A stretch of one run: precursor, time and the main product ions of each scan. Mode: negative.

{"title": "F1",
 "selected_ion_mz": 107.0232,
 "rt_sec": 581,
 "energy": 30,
 "msms": [[64.005,117],[64.017,31],[65.013,999],[65.997,282],[66.016,53],[90.008,40],[107.023,214]]}

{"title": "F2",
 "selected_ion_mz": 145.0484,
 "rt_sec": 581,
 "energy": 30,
 "msms": [[50.956,32],[74.023,42],[77.013,48],[81.033,43],[83.048,804],[99.080,83],[101.059,999],[102.033,248],[102.054,41],[102.062,44],[102.921,40],[115.919,62],[118.039,701],[119.023,155],[127.038,71],[145.049,755]]}

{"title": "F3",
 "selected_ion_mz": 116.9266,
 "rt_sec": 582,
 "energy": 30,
 "msms": [[59.012,11],[72.007,18],[73.028,218],[74.023,25],[90.008,16],[91.028,8],[99.007,19],[99.924,156],[100.924,18],[116.927,999]]}

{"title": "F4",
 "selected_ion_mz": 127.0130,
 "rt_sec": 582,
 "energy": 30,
 "msms": [[58.028,86],[82.028,502],[84.043,79],[85.039,297],[100.039,69],[127.013,999]]}

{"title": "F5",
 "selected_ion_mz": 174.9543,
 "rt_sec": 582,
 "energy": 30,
 "msms": [[65.013,31],[106.039,34],[118.964,130],[133.050,33],[134.035,67],[146.959,999],[148.049,101],[174.954,103]]}

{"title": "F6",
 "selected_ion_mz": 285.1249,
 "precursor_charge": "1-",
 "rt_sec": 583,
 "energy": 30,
 "msms": [[78.957,999],[285.125,201]]}

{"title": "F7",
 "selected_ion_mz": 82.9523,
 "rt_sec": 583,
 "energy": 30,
 "msms": [[56.000,16],[66.957,43],[68.000,31],[82.952,999]]}

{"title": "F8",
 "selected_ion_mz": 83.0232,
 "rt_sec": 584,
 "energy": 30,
 "msms": [[56.000,6],[66.957,17],[68.000,5],[83.023,999]]}

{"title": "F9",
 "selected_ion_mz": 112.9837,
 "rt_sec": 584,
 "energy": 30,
 "msms": [[68.994,999],[69.033,83],[71.023,72],[72.007,69],[85.027,108],[112.984,40]]}

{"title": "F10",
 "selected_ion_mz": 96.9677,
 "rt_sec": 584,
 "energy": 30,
 "msms": [[78.957,999],[96.968,180]]}

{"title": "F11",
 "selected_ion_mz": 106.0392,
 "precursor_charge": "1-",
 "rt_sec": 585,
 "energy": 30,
 "msms": [[64.005,17],[64.018,111],[65.013,251],[65.997,35],[106.039,999]]}

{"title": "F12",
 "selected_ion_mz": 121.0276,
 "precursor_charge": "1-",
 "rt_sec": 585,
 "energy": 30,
 "msms": [[61.987,11],[66.033,16],[67.028,12],[68.030,25],[79.028,15],[82.015,5],[93.033,10],[94.028,163],[95.023,11],[108.020,15],[121.028,999]]}

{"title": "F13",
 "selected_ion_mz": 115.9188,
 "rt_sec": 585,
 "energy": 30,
 "msms": [[59.012,32],[65.013,40],[72.044,38],[73.028,885],[74.023,77],[88.038,35],[89.013,69],[90.008,52],[98.023,39],[99.007,87],[99.924,699],[115.919,999]]}

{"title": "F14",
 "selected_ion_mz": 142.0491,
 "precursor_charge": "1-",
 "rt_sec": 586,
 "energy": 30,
 "msms": [[99.043,101],[115.029,62],[116.023,80],[142.049,999]]}

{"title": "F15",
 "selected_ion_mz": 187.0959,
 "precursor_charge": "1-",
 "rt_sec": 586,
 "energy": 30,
 "msms": [[59.012,72],[61.987,82],[97.064,47],[99.924,110],[115.919,56],[116.926,40],[125.095,999],[126.099,62],[141.866,337],[143.106,48],[159.877,202],[160.050,52],[169.085,34],[187.096,861]]}

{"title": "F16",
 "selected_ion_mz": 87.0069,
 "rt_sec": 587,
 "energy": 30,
 "msms": [[59.012,32],[59.983,17],[61.926,15],[72.991,17],[87.007,999]]}

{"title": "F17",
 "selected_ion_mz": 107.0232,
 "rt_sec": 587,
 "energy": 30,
 "msms": [[64.005,100],[65.013,999],[65.997,269],[66.008,45],[66.016,37],[90.008,42],[107.024,194]]}

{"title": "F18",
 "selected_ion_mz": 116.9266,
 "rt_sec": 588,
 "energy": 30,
 "msms": [[59.012,8],[72.007,12],[73.028,232],[74.023,24],[90.008,15],[99.007,18],[99.924,144],[100.924,17],[116.927,999]]}

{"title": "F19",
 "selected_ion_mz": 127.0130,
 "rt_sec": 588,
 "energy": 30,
 "msms": [[58.028,64],[69.069,230],[69.072,79],[82.028,320],[83.012,60],[83.048,63],[84.043,115],[85.039,149],[86.023,93],[127.013,999]]}

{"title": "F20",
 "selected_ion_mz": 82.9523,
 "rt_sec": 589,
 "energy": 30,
 "msms": [[66.957,43],[82.952,999]]}

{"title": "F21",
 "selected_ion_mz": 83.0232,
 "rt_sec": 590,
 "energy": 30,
 "msms": [[56.000,6],[66.957,20],[68.000,6],[83.023,999]]}

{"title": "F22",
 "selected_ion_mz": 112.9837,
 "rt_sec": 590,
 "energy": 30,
 "msms": [[68.994,999],[69.033,82],[71.023,87],[72.007,76],[85.028,100]]}

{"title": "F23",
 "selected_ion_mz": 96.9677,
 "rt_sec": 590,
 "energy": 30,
 "msms": [[78.957,999],[96.968,175]]}

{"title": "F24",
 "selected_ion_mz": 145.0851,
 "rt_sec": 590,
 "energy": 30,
 "msms": [[61.987,32],[69.103,92],[83.048,350],[99.080,999],[100.083,43],[101.059,400],[102.033,69],[102.054,34],[115.919,69],[118.039,385],[145.085,721]]}

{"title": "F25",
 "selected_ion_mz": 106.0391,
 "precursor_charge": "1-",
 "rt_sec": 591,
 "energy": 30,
 "msms": [[64.005,22],[64.017,116],[65.013,217],[65.997,31],[66.008,10],[68.030,30],[106.039,999]]}

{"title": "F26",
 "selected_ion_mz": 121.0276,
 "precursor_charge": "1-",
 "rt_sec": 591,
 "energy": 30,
 "msms": [[61.986,14],[65.997,9],[66.033,13],[67.028,13],[79.028,15],[82.015,9],[93.033,10],[94.028,157],[95.023,13],[108.020,12],[121.028,999]]}

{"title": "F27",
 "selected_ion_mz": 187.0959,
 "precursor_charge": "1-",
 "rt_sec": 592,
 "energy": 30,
 "msms": [[59.012,79],[61.987,77],[97.064,56],[99.924,113],[115.919,53],[116.926,46],[125.095,999],[126.098,66],[133.039,44],[141.866,375],[143.106,65],[159.877,179],[160.050,61],[169.085,80],[187.096,840]]}

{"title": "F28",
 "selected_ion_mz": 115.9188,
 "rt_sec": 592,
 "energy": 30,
 "msms": [[59.012,33],[65.013,37],[72.044,28],[73.028,720],[74.023,78],[88.039,27],[89.013,90],[90.008,42],[98.023,46],[99.007,78],[99.924,658],[115.919,999]]}

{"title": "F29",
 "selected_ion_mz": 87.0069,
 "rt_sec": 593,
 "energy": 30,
 "msms": [[59.012,37],[77.038,21],[87.007,999]]}

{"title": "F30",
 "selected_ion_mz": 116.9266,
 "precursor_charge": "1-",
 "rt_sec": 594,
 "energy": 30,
 "msms": [[59.012,7],[72.007,13],[73.028,192],[74.023,18],[90.008,10],[99.007,15],[99.924,157],[100.924,24],[116.927,999]]}

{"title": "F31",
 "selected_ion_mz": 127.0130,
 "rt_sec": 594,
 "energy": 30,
 "msms": [[58.028,72],[68.921,348],[82.028,496],[84.044,131],[85.039,402],[86.023,91],[111.152,56],[127.013,999]]}

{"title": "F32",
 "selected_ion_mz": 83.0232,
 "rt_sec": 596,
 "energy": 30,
 "msms": [[56.000,6],[66.957,25],[68.000,8],[83.023,999]]}

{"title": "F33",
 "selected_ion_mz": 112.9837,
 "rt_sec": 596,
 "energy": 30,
 "msms": [[68.994,999],[69.033,105],[71.023,79],[72.007,63],[84.989,32],[85.028,107],[86.023,54]]}

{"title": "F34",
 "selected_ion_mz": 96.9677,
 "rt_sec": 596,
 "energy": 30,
 "msms": [[78.957,999],[96.968,168]]}

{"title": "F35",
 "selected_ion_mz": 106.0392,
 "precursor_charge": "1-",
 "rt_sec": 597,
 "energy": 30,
 "msms": [[64.005,22],[64.017,106],[65.013,229],[65.997,27],[106.039,999]]}

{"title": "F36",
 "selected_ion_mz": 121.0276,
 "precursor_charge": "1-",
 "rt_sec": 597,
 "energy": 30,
 "msms": [[61.986,12],[66.033,9],[67.028,15],[68.029,12],[68.033,10],[79.028,14],[93.032,11],[94.028,155],[95.023,10],[108.020,14],[121.028,999]]}

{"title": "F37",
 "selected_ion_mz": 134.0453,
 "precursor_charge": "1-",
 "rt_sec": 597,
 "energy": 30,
 "msms": [[65.013,25],[92.024,205],[107.034,192],[134.045,999]]}

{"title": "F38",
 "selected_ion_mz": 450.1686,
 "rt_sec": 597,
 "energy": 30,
 "msms": [[78.957,117],[99.043,48],[116.070,240],[137.070,45],[142.049,999],[210.160,63],[214.118,52],[224.067,38],[229.133,117],[253.216,276],[254.150,359],[255.112,181],[288.138,41],[372.191,650],[373.195,84],[406.177,119],[450.171,63]]}

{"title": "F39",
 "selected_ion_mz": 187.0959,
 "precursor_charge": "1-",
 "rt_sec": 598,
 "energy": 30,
 "msms": [[59.012,74],[61.987,64],[79.955,54],[97.064,51],[99.924,78],[107.048,134],[115.919,57],[116.926,37],[125.095,999],[126.099,55],[141.866,223],[143.106,41],[159.877,141],[160.050,51],[169.085,53],[187.096,834]]}

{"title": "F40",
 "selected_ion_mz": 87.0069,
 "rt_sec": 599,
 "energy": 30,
 "msms": [[53.960,17],[59.012,30],[60.516,18],[68.278,16],[69.629,29],[69.632,30],[85.436,19],[87.007,999]]}

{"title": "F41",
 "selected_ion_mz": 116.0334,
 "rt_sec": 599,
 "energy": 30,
 "msms": [[59.012,39],[65.013,41],[72.044,40],[73.028,999],[74.023,85],[89.013,66],[90.008,59],[98.023,41],[99.007,95],[99.924,907],[116.032,102]]}

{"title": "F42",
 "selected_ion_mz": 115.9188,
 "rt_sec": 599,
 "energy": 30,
 "msms": [[59.012,30],[65.013,37],[72.044,44],[73.028,688],[74.023,75],[88.039,35],[89.013,64],[90.008,52],[98.023,29],[99.007,60],[99.924,658],[115.919,999]]}

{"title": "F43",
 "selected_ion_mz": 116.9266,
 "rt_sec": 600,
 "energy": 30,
 "msms": [[59.012,7],[72.007,12],[73.028,165],[74.023,16],[74.031,7],[90.008,10],[99.007,18],[99.924,145],[100.924,19],[116.927,999]]}

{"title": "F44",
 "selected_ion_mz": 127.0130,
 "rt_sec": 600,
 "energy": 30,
 "msms": [[54.992,49],[58.028,59],[68.890,218],[82.028,548],[83.048,55],[84.044,252],[85.039,307],[86.023,101],[100.039,63],[127.013,999]]}

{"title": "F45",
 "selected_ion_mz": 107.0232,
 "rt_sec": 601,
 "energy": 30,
 "msms": [[64.005,128],[64.017,31],[65.013,999],[65.997,274],[66.008,43],[66.016,55],[90.008,38],[107.024,179]]}

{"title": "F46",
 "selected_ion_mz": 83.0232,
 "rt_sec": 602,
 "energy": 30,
 "msms": [[66.957,25],[68.000,7],[83.023,999]]}

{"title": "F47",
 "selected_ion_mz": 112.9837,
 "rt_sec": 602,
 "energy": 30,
 "msms": [[68.994,999],[69.033,110],[71.023,86],[72.007,83],[85.028,126],[86.023,33],[112.984,62]]}

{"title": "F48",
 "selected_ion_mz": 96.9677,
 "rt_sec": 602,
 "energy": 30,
 "msms": [[78.957,999],[96.968,166]]}

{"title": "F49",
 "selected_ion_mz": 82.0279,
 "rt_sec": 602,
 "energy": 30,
 "msms": [[56.000,51],[64.017,39],[65.997,114],[66.957,280],[68.000,57],[68.943,25],[69.993,26],[71.024,29],[78.946,31],[82.028,999]]}

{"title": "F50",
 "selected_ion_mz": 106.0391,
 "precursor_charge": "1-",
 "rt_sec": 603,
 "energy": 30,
 "msms": [[64.005,16],[64.017,114],[65.013,208],[65.997,32],[79.028,6],[106.039,999]]}

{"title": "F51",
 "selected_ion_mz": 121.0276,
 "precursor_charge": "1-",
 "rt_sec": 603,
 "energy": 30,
 "msms": [[65.997,9],[66.033,11],[67.028,18],[79.028,20],[94.028,168],[95.023,9],[108.020,11],[121.028,999]]}

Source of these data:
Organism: Homo sapiens
Preparation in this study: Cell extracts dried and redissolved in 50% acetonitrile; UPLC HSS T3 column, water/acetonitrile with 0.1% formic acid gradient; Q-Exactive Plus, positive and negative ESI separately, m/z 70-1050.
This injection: treatment: nicotinamide 10 mM for 6 h, then pyruvate deprivation; genotype: wild type (negative control shRNA); method: negative mode, HSS T3 reversed phase; strain: RKO; time: 72 h pyruvate deprivation; material: colorectal cancer cells
Title: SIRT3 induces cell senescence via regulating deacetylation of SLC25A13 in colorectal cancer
